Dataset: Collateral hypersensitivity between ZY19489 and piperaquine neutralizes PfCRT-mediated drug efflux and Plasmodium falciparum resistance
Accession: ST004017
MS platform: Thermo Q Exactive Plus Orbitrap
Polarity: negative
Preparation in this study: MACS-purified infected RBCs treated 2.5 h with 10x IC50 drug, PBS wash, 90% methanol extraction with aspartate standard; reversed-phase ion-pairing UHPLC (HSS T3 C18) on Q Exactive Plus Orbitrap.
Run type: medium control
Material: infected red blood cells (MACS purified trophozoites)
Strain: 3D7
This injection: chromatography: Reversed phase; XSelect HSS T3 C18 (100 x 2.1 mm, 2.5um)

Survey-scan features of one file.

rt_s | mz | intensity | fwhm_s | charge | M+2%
1276 | 368.282 | 1.4e5 | 18 | - | -
1276 | 486.392 | 1.0e5 | 17 | - | -
1276 | 467.387 | 9.9e4 | 9 | - | -
1276 | 513.348 | 8.0e4 | 11 | - | -
1276 | 369.302 | 7.1e4 | 14 | - | -
1277 | 457.358 | 2.9e5 | 6 | 1 | 32
1277 | 382.261 | 1.2e5 | 6 | - | -
1277 | 461.297 | 6.1e4 | 22 | - | -
1277 | 443.386 | 6.7e5 | 6 | 1 | -
1277 | 299.235 | 1.4e5 | 6 | - | -
1277 | 474.312 | 1.1e5 | 9 | - | -
1277 | 417.335 | 7.0e4 | 15 | - | -
1278 | 391.275 | 6.5e5 | 6 | 1 | 31
1278 | 355.298 | 4.5e5 | 7 | 1 | -
1278 | 386.293 | 3.2e5 | 5 | 1 | -
1278 | 378.249 | 2.4e5 | 6 | - | -
1278 | 377.253 | 1.2e5 | 6 | - | -
1278 | 428.340 | 7.4e4 | 5 | - | -
1278 | 258.208 | 7.0e4 | 7 | - | -
1278 | 417.221 | 6.9e4 | 4 | - | -
1278 | 438.325 | 6.9e4 | 9 | - | -
1278 | 410.212 | 6.4e4 | 4 | - | -
1278 | 430.282 | 6.2e4 | 8 | - | -
1278 | 613.518 | 6.2e4 | 3 | - | -
1278 | 474.347 | 6.2e4 | 14 | - | -
1278 | 469.285 | 6.4e5 | 5 | 1 | 28
1278 | 374.235 | 5.3e5 | 5 | 1 | -
1278 | 455.314 | 2.6e5 | 6 | 1 | 13
1278 | 395.366 | 2.2e5 | 7 | 1 | -
1278 | 334.242 | 1.8e5 | 6 | - | -
1278 | 458.269 | 1.7e5 | 5 | 1 | 33
1278 | 431.270 | 1.2e5 | 6 | - | -
1278 | 489.279 | 1.1e5 | 5 | - | -
1278 | 651.570 | 8.3e4 | 5 | - | -
1279 | 453.335 | 3.5e5 | 6 | 1 | -
1279 | 399.361 | 2.6e5 | 5 | 1 | -
1279 | 397.381 | 2.1e5 | 8 | 1 | -
1279 | 468.363 | 1.4e5 | 9 | - | -
1279 | 510.429 | 9.3e4 | 6 | - | -
1279 | 392.246 | 9.0e4 | 6 | - | -
1279 | 511.332 | 7.4e4 | 43 | - | -
1279 | 411.243 | 6.4e4 | 4 | - | -
1279 | 460.377 | 6.4e4 | 7 | - | -
1280 | 469.366 | 6.9e5 | 16 | 1 | -
1280 | 433.310 | 5.6e5 | 6 | 1 | -
1280 | 416.313 | 5.5e5 | 6 | 1 | -
1280 | 424.345 | 4.0e5 | 6 | 1 | -
1280 | 406.261 | 2.7e5 | 6 | 1 | -
1280 | 378.339 | 1.4e5 | 6 | 1 | -
1280 | 466.391 | 1.3e5 | 5 | 1 | -
1280 | 784.516 | 8.1e4 | 58 | - | -
1280 | 394.317 | 7.6e4 | 9 | - | -
1280 | 528.476 | 3.2e5 | 6 | 1 | -
1280 | 471.418 | 9.4e4 | 17 | - | -
1281 | 504.432 | 2.0e5 | 6 | 1 | 34
1281 | 406.309 | 1.9e5 | 65 | - | -
1281 | 470.361 | 7.9e4 | 14 | - | -
1281 | 297.244 | 4.8e5 | 6 | 1 | -
1281 | 393.314 | 2.9e5 | 9 | - | -
1281 | 313.251 | 7.0e4 | 5 | - | -
1281 | 515.350 | 6.3e4 | 7 | - | -
1282 | 437.340 | 1.2e5 | 9 | - | -
1282 | 511.376 | 1.1e5 | 8 | 1 | -
1282 | 511.449 | 1.0e5 | 21 | - | -
1282 | 477.371 | 6.8e4 | 9 | - | -
1283 | 306.208 | 3.2e5 | 5 | 1 | -
1283 | 474.264 | 2.1e5 | 6 | 1 | 30
1283 | 371.329 | 1.5e5 | 16 | 1 | -
1283 | 499.340 | 1.1e5 | 8 | - | -
1283 | 337.237 | 8.7e4 | 9 | - | -
1283 | 510.418 | 7.1e4 | 7 | - | -
1283 | 361.259 | 6.6e4 | 8 | - | -
1283 | 299.224 | 6.4e4 | 9 | - | -
1283 | 473.317 | 6.2e4 | 15 | - | -
1283 | 475.296 | 1.4e5 | 11 | 1 | 31
1283 | 361.272 | 7.8e4 | 5 | - | -
1284 | 407.270 | 3.6e5 | 6 | 1 | 29
1284 | 317.251 | 2.1e5 | 8 | 1 | -
1284 | 471.345 | 1.2e5 | 15 | - | -
1284 | 516.395 | 8.3e4 | 9 | - | -
1284 | 351.222 | 8.2e4 | 8 | - | -
1284 | 447.301 | 6.6e4 | 13 | - | -
1284 | 445.322 | 4.2e5 | 25 | 1 | 26
1284 | 431.314 | 3.4e5 | 5 | 1 | -
1284 | 269.213 | 3.0e5 | 5 | 1 | -
1284 | 405.272 | 1.6e5 | 11 | 1 | -
1284 | 540.439 | 9.6e4 | 17 | 1 | -
1284 | 416.303 | 8.4e4 | 7 | - | -
1285 | 403.275 | 4.7e5 | 11 | - | -
1285 | 470.398 | 2.6e5 | 7 | 1 | -
1285 | 403.257 | 6.2e4 | 5 | - | -
1286 | 425.304 | 6.3e5 | 6 | 1 | -
1286 | 568.507 | 5.2e5 | 20 | 1 | 7
1286 | 509.364 | 4.5e5 | 7 | 1 | -
1286 | 449.353 | 3.3e5 | 8 | 1 | 27
1286 | 495.380 | 3.0e5 | 7 | 1 | -
1286 | 401.259 | 1.8e5 | 6 | - | -
1286 | 519.401 | 1.8e5 | 6 | 1 | -
1286 | 471.335 | 1.4e5 | 7 | 1 | 29
1286 | 473.397 | 1.2e5 | 7 | - | -
